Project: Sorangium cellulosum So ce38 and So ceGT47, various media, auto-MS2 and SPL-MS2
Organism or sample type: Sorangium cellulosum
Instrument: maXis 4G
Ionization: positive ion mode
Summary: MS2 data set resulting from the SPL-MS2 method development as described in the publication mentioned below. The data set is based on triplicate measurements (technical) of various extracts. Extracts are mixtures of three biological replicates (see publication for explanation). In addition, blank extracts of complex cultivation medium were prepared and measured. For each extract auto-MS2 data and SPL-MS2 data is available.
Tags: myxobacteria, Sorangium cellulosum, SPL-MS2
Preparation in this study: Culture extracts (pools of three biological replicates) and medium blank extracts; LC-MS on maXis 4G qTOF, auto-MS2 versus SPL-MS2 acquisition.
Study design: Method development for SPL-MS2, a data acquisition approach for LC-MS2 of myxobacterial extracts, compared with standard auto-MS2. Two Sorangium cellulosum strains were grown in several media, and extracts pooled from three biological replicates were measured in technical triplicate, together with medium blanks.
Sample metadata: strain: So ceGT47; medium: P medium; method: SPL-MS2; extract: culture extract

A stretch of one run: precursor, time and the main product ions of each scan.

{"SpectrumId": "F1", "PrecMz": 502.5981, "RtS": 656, "msms": [[156.1022, 4], [160.0974, 100], [161.1008, 10], [163.1107, 4], [163.1457, 6], [173.1332, 5], [184.0958, 4], [185.1333, 6], [187.1511, 5], [197.1340, 5], [199.1491, 7], [201.1635, 6], [202.1076, 24], [205.1577, 8], [209.1323, 5], [211.1091, 4], [213.1656, 5], [214.1372, 5], [215.1441, 4], [231.1008, 4], [245.1530, 6], [255.1716, 5], [270.1716, 5], [274.2120, 4], [310.1997, 7], [326.1864, 5], [336.2173, 8], [350.2325, 10], [378.2646, 54], [379.2669, 12], [388.2487, 7], [406.2585, 26], [407.2608, 8], [439.2849, 5], [484.3421, 25], [485.3429, 13]]}

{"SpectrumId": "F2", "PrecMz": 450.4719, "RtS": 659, "msms": [[216.0645, 5], [235.2060, 5], [236.2085, 3], [278.2477, 18], [279.2549, 3], [298.2757, 5], [309.2147, 3], [309.2430, 100], [310.2463, 22], [311.2490, 6], [325.3198, 8], [326.3254, 3]]}

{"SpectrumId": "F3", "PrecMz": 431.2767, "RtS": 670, "msms": [[184.1166, 89], [413.2652, 100]]}

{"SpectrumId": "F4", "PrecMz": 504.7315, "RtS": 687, "msms": [[159.1181, 10], [160.0976, 100], [161.1001, 11], [171.1160, 10], [191.1808, 12], [193.1613, 9], [197.1331, 11], [199.1471, 13], [202.1066, 12], [203.1802, 17], [209.0443, 12], [211.1470, 14], [215.1442, 8], [225.1685, 8], [227.1433, 12], [247.0956, 10], [268.1494, 10], [270.1682, 20], [271.1768, 11], [287.1627, 9], [293.2087, 11], [313.2529, 10], [331.2625, 12], [334.2031, 8], [336.2187, 8], [348.0827, 9], [350.2326, 18], [398.3421, 9], [426.3341, 11], [441.3024, 8], [453.7343, 8], [474.2980, 8], [486.3571, 53], [487.3596, 15]]}

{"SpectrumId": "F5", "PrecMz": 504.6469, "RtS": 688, "msms": [[160.0971, 100], [227.2404, 26], [243.1721, 28], [270.1724, 28], [350.2338, 39], [459.3100, 30], [461.5364, 31], [486.3603, 38]]}

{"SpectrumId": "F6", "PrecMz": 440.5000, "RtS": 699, "msms": [[243.2326, 9], [244.2345, 2], [268.2657, 2], [269.2661, 2], [299.2581, 100], [300.2616, 29], [301.2662, 3]]}

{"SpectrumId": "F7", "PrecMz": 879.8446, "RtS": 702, "msms": [[243.2296, 2], [268.2644, 3], [299.2584, 100], [300.2628, 18], [301.2641, 3], [435.2030, 2], [440.2759, 32], [441.2788, 11], [442.2811, 2], [442.7633, 2], [490.7262, 2], [518.3809, 4], [519.3848, 2], [552.3248, 2], [569.8262, 2], [572.9672, 1], [630.3401, 3], [686.3701, 2], [721.4108, 2], [727.4050, 1], [804.1291, 1], [817.4348, 2], [824.4786, 2], [853.5121, 2]]}

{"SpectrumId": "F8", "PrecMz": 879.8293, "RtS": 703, "msms": [[216.0626, 3], [268.2624, 4], [299.2584, 100], [300.2622, 27], [301.2674, 3], [422.2682, 4], [440.2766, 40], [441.2801, 10], [442.2872, 3], [484.2407, 3], [500.2452, 2], [518.3823, 4], [529.3328, 3], [686.3645, 3], [748.9262, 2], [811.0421, 2], [826.4662, 2], [856.1213, 2], [875.4761, 2]]}

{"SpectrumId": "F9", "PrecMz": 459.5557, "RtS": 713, "msms": [[169.0991, 7], [183.1165, 8], [195.1189, 9], [197.1321, 8], [211.1461, 6], [227.1772, 7], [231.1389, 6], [247.1470, 6], [257.1520, 6], [272.1724, 5], [415.3530, 6], [423.2894, 7], [452.2773, 100], [453.2798, 19]]}

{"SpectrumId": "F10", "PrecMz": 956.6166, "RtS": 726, "msms": [[216.0640, 2], [245.2270, 1], [306.2784, 2], [325.2747, 2], [326.2757, 1], [337.2737, 100], [338.2768, 25], [339.2805, 3], [478.2917, 21], [479.2956, 5], [480.2957, 2]]}

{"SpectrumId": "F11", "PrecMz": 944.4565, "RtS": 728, "msms": [[325.2740, 100], [326.2773, 19], [327.2789, 7], [337.2741, 25], [338.2757, 11], [339.2794, 6], [466.2926, 25], [467.2960, 13], [478.2913, 12], [479.2964, 4], [639.3484, 4], [843.4960, 5]]}

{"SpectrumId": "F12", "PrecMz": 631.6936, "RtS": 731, "msms": [[222.0942, 15], [248.1078, 6], [249.1179, 8], [250.1267, 100], [251.1301, 25], [268.1413, 6], [276.1427, 8], [278.1207, 43], [279.1221, 7], [296.1324, 5], [300.1426, 7], [301.1453, 6], [320.1328, 5], [336.7356, 5], [338.1438, 6], [352.1696, 6], [396.1991, 8], [397.2029, 7], [414.2070, 8], [424.1931, 10], [432.2153, 9], [442.2032, 17], [460.2153, 28], [461.2178, 6], [518.2559, 10], [520.3345, 6], [542.3039, 7], [543.3114, 5], [560.3203, 9], [578.3272, 14], [579.3323, 8], [596.3380, 28], [597.3469, 8], [598.3476, 5], [614.3500, 19], [615.3512, 10]]}

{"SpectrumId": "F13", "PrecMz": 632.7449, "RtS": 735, "msms": [[222.0954, 14], [248.1105, 3], [249.1178, 4], [250.1265, 100], [251.1299, 13], [252.1213, 6], [268.1366, 3], [276.1429, 4], [278.1215, 31], [279.1235, 3], [296.1305, 5], [320.1324, 4], [354.1898, 4], [366.1875, 3], [372.2005, 3], [382.1829, 3], [384.2011, 3], [396.1981, 7], [414.2091, 6], [424.1956, 8], [436.2321, 3], [442.2045, 24], [443.2076, 6], [460.2138, 13], [461.2192, 4], [478.2233, 3], [542.3088, 6], [560.3200, 9], [561.3200, 4], [578.3279, 13], [579.3287, 6], [596.3388, 24], [597.3427, 13], [598.3416, 3], [614.3499, 15], [615.3522, 9]]}

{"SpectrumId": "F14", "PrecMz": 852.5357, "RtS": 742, "msms": [[325.2737, 100], [326.2761, 25], [337.2737, 3], [405.2390, 6], [448.2815, 12], [466.2930, 44], [467.2979, 14], [468.3013, 4], [478.2920, 6], [479.2930, 3]]}

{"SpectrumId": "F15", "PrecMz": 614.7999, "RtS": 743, "msms": [[165.1284, 5], [222.0960, 4], [250.1261, 100], [251.1300, 20], [266.1195, 8], [267.1268, 4], [268.1374, 10], [278.1216, 22], [296.1327, 7], [337.2734, 6], [354.1909, 8], [355.1910, 4], [372.1983, 15], [382.1816, 5], [384.1983, 7], [388.1979, 5], [396.1997, 14], [397.2022, 5], [414.2078, 18], [424.1974, 8], [432.2179, 5], [436.2289, 4], [442.2034, 23], [443.2092, 5], [454.2386, 7], [460.2146, 19], [461.2177, 11], [473.2541, 4], [478.2912, 22], [479.2928, 10], [560.3206, 7], [561.3178, 6], [578.3278, 20], [579.3290, 8], [596.3390, 29], [597.3381, 11]]}

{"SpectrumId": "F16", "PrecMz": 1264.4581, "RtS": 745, "msms": [[165.1277, 1], [250.1262, 4], [278.1211, 2], [354.1880, 1], [372.1987, 1], [442.2033, 1], [460.2138, 4], [461.2169, 1], [560.3176, 2], [578.3298, 9], [579.3319, 3], [596.3410, 70], [597.3435, 28], [598.3427, 8], [599.3447, 2], [614.3519, 100], [615.3547, 39], [616.3540, 11], [617.3511, 3]]}

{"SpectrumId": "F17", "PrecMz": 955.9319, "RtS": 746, "msms": [[337.2725, 8], [460.2789, 5], [466.2892, 7], [478.2923, 29], [479.2966, 7], [578.3281, 6], [596.3413, 70], [597.3431, 36], [598.3439, 10], [614.3514, 100], [614.4088, 5], [615.3527, 46], [616.3538, 17], [617.3489, 4], [632.3698, 4]]}

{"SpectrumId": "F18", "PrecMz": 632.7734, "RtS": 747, "msms": [[250.1272, 100], [251.1297, 12], [252.1235, 3], [266.1213, 4], [267.1273, 2], [268.1368, 6], [278.1216, 21], [279.1240, 3], [296.1320, 3], [354.1890, 10], [355.1913, 3], [358.1835, 2], [372.1992, 10], [373.2020, 2], [382.1828, 2], [384.1989, 3], [396.1987, 6], [400.1945, 2], [414.2096, 6], [424.1932, 3], [442.2048, 10], [443.2074, 3], [454.2405, 2], [460.2153, 17], [461.2179, 4], [472.2509, 3], [542.3070, 2], [560.3183, 6], [578.3301, 16], [579.3324, 6], [596.3410, 32], [597.3439, 12], [598.3417, 3], [614.3516, 25], [615.3547, 10], [616.3525, 3]]}

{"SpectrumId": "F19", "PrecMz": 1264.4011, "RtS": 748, "msms": [[250.1262, 6], [251.1290, 1], [278.1208, 2], [354.1881, 1], [372.1990, 1], [396.1986, 1], [414.2084, 1], [442.2048, 2], [460.2137, 4], [461.2178, 1], [472.2488, 1], [560.3182, 3], [561.3199, 1], [578.3294, 12], [579.3319, 4], [580.3317, 1], [596.3403, 61], [597.3433, 25], [598.3422, 8], [599.3413, 2], [614.3511, 100], [615.3535, 40], [616.3529, 12], [617.3521, 2]]}

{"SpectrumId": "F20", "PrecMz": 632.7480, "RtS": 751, "msms": [[165.1287, 6], [248.1110, 5], [250.1264, 100], [251.1292, 24], [252.1230, 7], [266.1221, 9], [268.1366, 9], [269.1389, 5], [278.1205, 31], [296.1320, 6], [354.1882, 18], [358.1816, 5], [372.1964, 15], [382.1827, 6], [396.1983, 11], [397.2007, 5], [398.2109, 7], [402.2082, 6], [414.2093, 16], [442.2036, 14], [443.2055, 5], [444.2158, 5], [460.2137, 26], [461.2170, 9], [465.2590, 5], [560.3171, 14], [561.3201, 5], [578.3279, 23], [579.3315, 15], [580.3248, 5], [596.3380, 44], [597.3431, 21], [598.3430, 10], [614.3499, 35], [615.3517, 14], [616.3605, 7]]}

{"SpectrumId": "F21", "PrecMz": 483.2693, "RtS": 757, "msms": [[237.2234, 5], [311.2581, 100], [312.2616, 21], [313.2639, 4], [458.2969, 3], [466.2961, 9], [467.2981, 4]]}

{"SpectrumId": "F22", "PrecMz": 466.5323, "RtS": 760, "msms": [[216.0634, 3], [251.2379, 2], [294.2793, 15], [295.2832, 3], [325.2744, 100], [326.2770, 23], [327.2794, 2], [405.2385, 1]]}

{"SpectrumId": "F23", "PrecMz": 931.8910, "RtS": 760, "msms": [[198.0532, 3], [216.0636, 5], [251.2377, 2], [260.0840, 2], [294.2792, 6], [313.2721, 3], [325.2735, 73], [326.2767, 19], [327.2805, 3], [405.2403, 10], [406.2455, 3], [448.2805, 20], [449.2857, 5], [450.2833, 2], [466.2922, 100], [467.2965, 28], [468.2983, 4]]}

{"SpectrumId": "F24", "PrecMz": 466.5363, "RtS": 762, "msms": [[173.0213, 2], [195.0395, 2], [198.0523, 2], [216.0637, 3], [233.2253, 1], [251.2369, 3], [294.2795, 14], [295.2819, 3], [325.2735, 100], [325.3259, 1], [326.2780, 23], [327.2807, 4], [421.9792, 2]]}

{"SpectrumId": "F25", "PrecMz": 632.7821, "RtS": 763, "msms": [[189.1292, 5], [222.0971, 5], [250.1264, 100], [251.1292, 18], [252.1213, 6], [266.1222, 8], [268.1368, 10], [278.1216, 36], [279.1223, 6], [297.1335, 5], [354.1873, 19], [372.1992, 23], [382.1832, 6], [384.2009, 6], [396.1979, 8], [415.2107, 5], [424.1951, 8], [432.2206, 9], [442.2037, 10], [443.2059, 8], [454.2418, 7], [460.2133, 21], [461.2181, 9], [462.2158, 5], [472.2502, 10], [560.3198, 8], [561.3227, 6], [578.3280, 24], [579.3318, 8], [580.3327, 7], [596.3387, 40], [597.3425, 20], [598.3412, 7], [614.3495, 38], [615.3538, 25], [616.3561, 7]]}

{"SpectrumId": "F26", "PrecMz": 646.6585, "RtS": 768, "msms": [[165.1284, 4], [189.1279, 4], [222.0938, 4], [248.1096, 4], [250.1266, 100], [251.1294, 17], [266.1215, 7], [268.1360, 10], [278.1207, 15], [288.1413, 5], [296.1324, 5], [368.2038, 12], [369.2069, 4], [372.1993, 5], [386.2150, 12], [396.1998, 5], [398.2147, 5], [410.2137, 12], [411.2169, 3], [428.2252, 8], [438.2090, 5], [446.2357, 6], [456.2200, 15], [468.2563, 5], [474.2299, 21], [475.2331, 6], [486.2656, 5], [504.2769, 4], [574.3340, 9], [592.3450, 22], [593.3468, 10], [610.3552, 41], [611.3580, 15], [612.3572, 4], [628.3652, 29], [629.3676, 14]]}

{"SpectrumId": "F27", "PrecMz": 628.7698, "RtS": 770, "msms": [[177.1277, 4], [189.1293, 5], [250.1268, 100], [251.1301, 15], [252.1248, 5], [262.1279, 4], [266.1208, 8], [268.1381, 7], [278.1222, 19], [279.1246, 5], [288.1412, 5], [296.1332, 5], [368.2031, 11], [372.1993, 9], [384.1992, 4], [386.2133, 11], [387.2193, 5], [396.1990, 5], [398.2112, 8], [410.2140, 14], [414.2098, 5], [428.2256, 5], [429.2240, 4], [438.2080, 5], [456.2201, 12], [468.2531, 4], [474.2304, 22], [475.2334, 11], [486.2669, 7], [504.2769, 5], [574.3337, 6], [592.3430, 20], [593.3470, 9], [610.3552, 31], [611.3571, 12], [612.3547, 8]]}

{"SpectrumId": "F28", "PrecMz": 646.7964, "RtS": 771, "msms": [[222.1311, 3], [248.1104, 3], [250.1268, 100], [251.1292, 15], [252.1242, 4], [264.1408, 4], [266.1208, 8], [268.1371, 6], [278.1212, 13], [296.1323, 4], [300.1408, 3], [368.2044, 11], [372.1986, 5], [384.2000, 3], [386.2139, 10], [387.2175, 3], [396.1990, 3], [398.2146, 5], [410.2147, 10], [428.2244, 9], [438.2081, 6], [446.2359, 3], [456.2193, 10], [468.2566, 5], [474.2305, 19], [475.2334, 6], [486.2665, 6], [574.3325, 7], [575.3367, 4], [592.3448, 23], [593.3477, 9], [610.3552, 35], [611.3586, 13], [612.3577, 5], [628.3661, 22], [629.3678, 10]]}

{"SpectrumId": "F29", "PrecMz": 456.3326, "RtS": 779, "msms": [[239.2382, 9], [282.2791, 16], [283.2829, 6], [313.2739, 100], [314.2772, 46], [315.2811, 6]]}

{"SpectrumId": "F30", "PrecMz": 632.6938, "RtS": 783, "msms": [[222.0946, 17], [248.1069, 5], [249.1181, 5], [250.1267, 100], [251.1310, 12], [252.1235, 4], [264.1436, 5], [278.1208, 24], [291.0660, 4], [296.1341, 5], [354.1890, 18], [355.1936, 4], [356.1874, 4], [372.1994, 15], [373.2039, 6], [382.1801, 5], [383.1828, 4], [396.2002, 4], [406.1852, 4], [424.1941, 10], [425.1955, 6], [436.2284, 5], [442.2068, 15], [454.2412, 10], [460.2153, 19], [461.2184, 8], [560.3167, 9], [561.3192, 4], [578.3268, 17], [579.3295, 10], [580.3271, 4], [596.3389, 18], [597.3397, 6], [598.3463, 5], [614.3484, 27], [615.3535, 15]]}

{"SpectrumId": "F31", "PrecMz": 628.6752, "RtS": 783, "msms": [[165.1274, 5], [189.1272, 6], [222.0952, 15], [249.1167, 6], [250.1261, 100], [251.1300, 14], [262.1245, 5], [264.1418, 28], [265.1449, 7], [265.1943, 8], [278.1228, 20], [292.1384, 17], [300.1432, 6], [354.1878, 12], [355.1885, 6], [368.2073, 12], [372.1973, 9], [384.1967, 5], [396.1982, 6], [400.1932, 7], [424.1949, 8], [426.1968, 6], [436.2282, 8], [442.2044, 11], [454.2372, 8], [460.2157, 16], [542.3063, 6], [560.3187, 8], [578.3271, 14], [579.3278, 5], [592.3420, 10], [596.3381, 20], [597.3442, 12], [610.3596, 18], [611.3579, 7], [614.3495, 19]]}

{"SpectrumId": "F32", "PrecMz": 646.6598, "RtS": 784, "msms": [[250.1254, 27], [264.1417, 100], [265.1457, 19], [266.1369, 6], [278.1196, 7], [280.1340, 6], [282.1499, 13], [292.1361, 26], [293.1384, 6], [310.1479, 10], [368.2045, 24], [386.2142, 21], [396.1967, 7], [398.2143, 7], [410.2139, 8], [411.2188, 5], [416.2240, 9], [428.2241, 16], [429.2317, 6], [438.2083, 7], [446.2401, 6], [456.2200, 23], [474.2297, 33], [475.2348, 15], [486.2666, 7], [556.3234, 7], [574.3340, 10], [575.3401, 6], [592.3430, 34], [593.3481, 15], [610.3529, 62], [611.3546, 22], [612.3593, 10], [628.3651, 54], [629.3680, 24], [630.3696, 7]]}

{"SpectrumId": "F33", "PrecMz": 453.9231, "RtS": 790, "msms": [[232.0982, 3], [282.2794, 100], [283.2825, 12], [284.2873, 4], [299.2584, 25], [300.2613, 7], [356.1821, 4]]}

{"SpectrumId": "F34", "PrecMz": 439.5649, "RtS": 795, "msms": [[171.1171, 45], [173.1334, 70], [183.1183, 53], [185.1333, 95], [187.1475, 40], [193.1027, 35], [195.1177, 47], [196.1241, 39], [197.1327, 66], [199.1465, 81], [201.1636, 64], [207.1035, 51], [209.1329, 96], [211.1131, 35], [211.1480, 100], [213.1639, 56], [221.1319, 56], [223.1478, 75], [224.1528, 44], [225.1638, 43], [233.1323, 45], [237.1614, 38], [239.1798, 50], [241.1933, 33], [249.1641, 56], [251.1792, 71], [253.1971, 34], [263.1822, 33], [265.1957, 56], [291.1772, 36], [293.2266, 38], [307.2417, 62], [315.1954, 34], [335.2004, 35], [353.2104, 91], [421.2739, 52]]}

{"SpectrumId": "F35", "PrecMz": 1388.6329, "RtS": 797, "msms": [[185.1313, 12], [193.1588, 22], [211.1478, 9], [215.1811, 9], [233.1169, 10], [237.1111, 9], [251.1785, 10], [259.2042, 9], [281.2288, 13], [297.1861, 9], [311.2344, 12], [315.1971, 14], [325.1778, 17], [343.1907, 38], [344.1917, 9], [353.2108, 12], [361.2010, 13], [421.2706, 24], [422.2757, 9], [439.2831, 100], [440.2892, 27], [455.2784, 13], [457.2935, 87], [458.2963, 25], [475.3041, 10], [476.3061, 9], [781.4665, 9], [895.5649, 34], [896.5728, 10], [913.5802, 58], [914.5840, 28], [915.5898, 15], [929.5779, 11], [931.5918, 26], [932.5935, 20], [1371.8800, 9]]}

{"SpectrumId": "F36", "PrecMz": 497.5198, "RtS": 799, "msms": [[233.2288, 3], [251.2359, 4], [299.1632, 3], [325.2744, 100], [325.3359, 3], [326.2768, 24], [327.2775, 4], [339.2902, 2], [365.2468, 2], [366.2476, 3], [383.1852, 3], [401.1943, 24], [402.1972, 6], [479.2746, 2], [480.3091, 7], [481.3095, 3]]}

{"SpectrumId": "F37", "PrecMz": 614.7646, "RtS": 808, "msms": [[248.1099, 4], [250.1264, 100], [251.1285, 19], [252.1221, 9], [266.1206, 9], [267.1286, 4], [268.1365, 22], [269.1400, 7], [278.1219, 27], [279.1244, 6], [283.2053, 4], [296.1303, 5], [298.2747, 13], [320.1367, 3], [320.2560, 27], [321.2617, 6], [354.1880, 6], [370.1827, 5], [372.1983, 3], [373.2050, 3], [412.1920, 3], [414.2090, 6], [424.1938, 4], [430.2018, 4], [432.2245, 3], [442.2049, 26], [443.2079, 7], [460.2142, 42], [461.2182, 12], [462.2183, 4], [560.3187, 10], [578.3286, 16], [579.3325, 7], [596.3405, 75], [597.3447, 28], [598.3422, 7]]}

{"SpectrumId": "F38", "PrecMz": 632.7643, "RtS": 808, "msms": [[248.1099, 3], [250.1269, 100], [251.1296, 16], [252.1237, 4], [266.1210, 6], [267.1281, 3], [268.1371, 27], [269.1404, 4], [278.1215, 22], [279.1239, 4], [296.1321, 4], [311.2002, 3], [320.1315, 2], [322.1468, 2], [354.1883, 4], [358.1834, 2], [372.1994, 6], [384.1983, 4], [396.1980, 3], [414.2082, 4], [424.1947, 3], [430.2039, 3], [442.2042, 26], [443.2074, 9], [460.2155, 44], [461.2179, 12], [462.2156, 2], [560.3184, 5], [578.3290, 13], [579.3320, 7], [596.3409, 57], [597.3431, 22], [598.3425, 6], [614.3508, 28], [615.3539, 14], [616.3523, 4]]}

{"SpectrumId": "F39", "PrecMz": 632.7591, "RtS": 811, "msms": [[222.1312, 2], [248.1106, 2], [250.1273, 100], [251.1300, 13], [252.1231, 3], [266.1213, 5], [267.1280, 3], [268.1373, 21], [269.1406, 3], [278.1218, 21], [279.1246, 3], [283.2057, 2], [296.1316, 5], [311.2008, 2], [354.1891, 3], [372.1994, 4], [384.1989, 3], [396.1992, 2], [414.2089, 3], [424.1930, 2], [430.2042, 2], [442.2050, 19], [443.2073, 6], [460.2160, 35], [461.2187, 11], [462.2149, 3], [560.3193, 4], [561.3212, 2], [578.3295, 12], [579.3328, 4], [596.3414, 53], [597.3439, 21], [598.3433, 5], [614.3514, 26], [615.3544, 10], [616.3538, 3]]}

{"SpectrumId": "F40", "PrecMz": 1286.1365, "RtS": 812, "msms": [[250.1264, 25], [251.1304, 4], [266.1213, 3], [268.1353, 5], [278.1204, 8], [396.1958, 4], [414.2092, 3], [442.2046, 6], [443.2057, 3], [460.2159, 29], [461.2164, 13], [542.3063, 3], [543.3118, 3], [560.3173, 3], [578.3281, 12], [579.3338, 6], [596.3403, 68], [597.3425, 24], [598.3441, 8], [614.3507, 39], [615.3511, 21], [616.3545, 5], [651.3331, 11], [651.8359, 10], [652.3363, 8], [652.8345, 5], [654.3427, 100], [655.3450, 41], [656.3453, 11], [657.3469, 4], [670.3040, 3], [688.2819, 8], [967.0189, 4], [967.5112, 5], [968.0134, 5], [969.0225, 3]]}
